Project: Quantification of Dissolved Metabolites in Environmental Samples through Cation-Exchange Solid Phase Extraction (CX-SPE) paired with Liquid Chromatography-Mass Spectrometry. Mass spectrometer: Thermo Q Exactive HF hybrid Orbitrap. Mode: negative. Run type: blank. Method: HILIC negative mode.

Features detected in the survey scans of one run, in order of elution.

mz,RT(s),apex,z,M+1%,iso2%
168.041,1278,6.6e4,-,-,-
174.041,1278,6.5e4,-,-,-
182.047,1278,6.4e4,-,-,-
240.089,1278,6.3e4,-,-,-
156.041,1278,6.0e4,-,-,-
119.035,1278,5.5e4,-,-,-
112.014,1278,4.6e4,-,-,-
206.068,1278,4.6e4,-,-,-
163.051,1278,4.2e4,-,-,-
144.975,1280,1.6e5,-,-,-
416.843,1280,5.2e4,-,-,-
214.081,1281,2.0e5,-,-,-
212.017,1281,6.1e4,-,-,-
61.036,1281,5.7e4,-,-,-
173.957,1282,1.2e5,-,-,-
330.871,1282,1.0e5,-,-,-
337.907,1282,7.4e4,-,-,-
123.038,1282,6.3e4,-,-,-
61.017,1282,5.6e4,-,-,-
180.926,1282,4.7e4,-,-,-
139.975,1282,4.0e4,-,-,-
90.970,1283,2.8e5,-,-,-
400.869,1283,1.9e5,-,-,-
222.915,1283,7.4e4,-,-,-
101.035,1284,1.1e5,-,-,-
94.992,1286,3.0e5,-,-,-
87.008,1286,1.0e5,-,-,-
181.073,1286,4.9e4,-,-,-
180.041,1286,4.9e4,-,-,-
224.094,1286,4.2e4,-,-,-
94.029,1287,1.7e5,-,-,-
216.089,1287,1.7e5,-,-,-
108.056,1287,1.6e5,-,-,-
134.071,1287,1.6e5,-,-,-
84.019,1287,1.5e5,-,-,-
85.040,1287,1.5e5,-,-,-
183.067,1287,1.1e5,-,-,-
203.093,1287,1.0e5,-,-,-
94.040,1287,8.5e4,-,-,-
180.077,1287,7.8e4,-,-,-
207.088,1287,7.2e4,-,-,-
182.057,1287,6.3e4,-,-,-
262.908,1287,5.7e4,-,-,-
134.864,1287,5.7e4,-,-,-
172.070,1287,4.6e4,-,-,-
151.070,1287,4.3e4,-,-,-
186.067,1287,4.2e4,-,-,-
140.046,1288,2.0e5,-,-,-
135.056,1288,1.7e5,-,-,-
161.083,1288,1.3e5,-,-,-
61.116,1288,1.3e5,-,-,-
158.035,1288,1.0e5,-,-,-
172.051,1288,8.8e4,-,-,-
196.062,1288,8.5e4,-,-,-
227.092,1288,7.5e4,-,-,-
219.089,1288,6.9e4,-,-,-
246.100,1288,6.6e4,-,-,-
223.074,1288,4.3e4,-,-,-
171.102,1288,4.2e4,-,-,-
119.024,1289,2.7e5,-,-,-
146.035,1289,2.6e5,-,-,-
146.072,1289,2.0e5,-,-,-
114.019,1289,1.8e5,-,-,-
120.019,1289,1.7e5,-,-,-
173.083,1289,1.7e5,-,-,-
150.030,1289,1.6e5,-,-,-
123.019,1289,1.6e5,-,-,-
72.008,1289,9.2e4,-,-,-
88.003,1289,7.3e4,-,-,-
117.045,1289,7.1e4,-,-,-
189.041,1289,6.2e4,-,-,-
185.047,1289,5.6e4,-,-,-
177.078,1290,2.8e5,-,-,-
137.035,1290,2.6e5,-,-,-
144.056,1290,2.4e5,-,-,-
152.046,1290,2.4e5,-,-,-
164.046,1290,2.4e5,-,-,-
113.035,1290,2.3e5,-,-,-
172.062,1290,2.1e5,-,-,-
178.062,1290,1.7e5,-,-,-
191.057,1290,1.6e5,-,-,-
98.035,1290,1.5e5,-,-,-
193.073,1290,1.4e5,-,-,-
164.082,1290,1.3e5,-,-,-
151.062,1290,1.2e5,-,-,-
188.057,1290,1.2e5,-,-,-
165.078,1290,1.2e5,-,-,-
158.046,1290,1.1e5,-,-,-
117.020,1290,9.9e4,-,-,-
141.030,1290,9.8e4,-,-,-
200.057,1290,9.6e4,-,-,-
126.030,1290,9.3e4,-,-,-
217.073,1290,8.8e4,-,-,-
115.050,1290,7.7e4,-,-,-
212.019,1290,6.6e4,-,-,-
211.074,1290,6.4e4,-,-,-
242.105,1290,6.1e4,-,-,-
155.036,1290,6.0e4,-,-,-
148.062,1290,5.9e4,-,-,-
230.068,1290,5.3e4,-,-,-
215.094,1290,5.3e4,-,-,-
178.073,1290,5.3e4,-,-,-
112.051,1290,5.1e4,-,-,-
164.057,1290,4.9e4,-,-,-
194.057,1290,4.7e4,-,-,-
140.035,1290,3.9e4,-,-,-
80.024,1290,3.9e4,-,-,-
61.997,1291,2.9e5,-,-,-
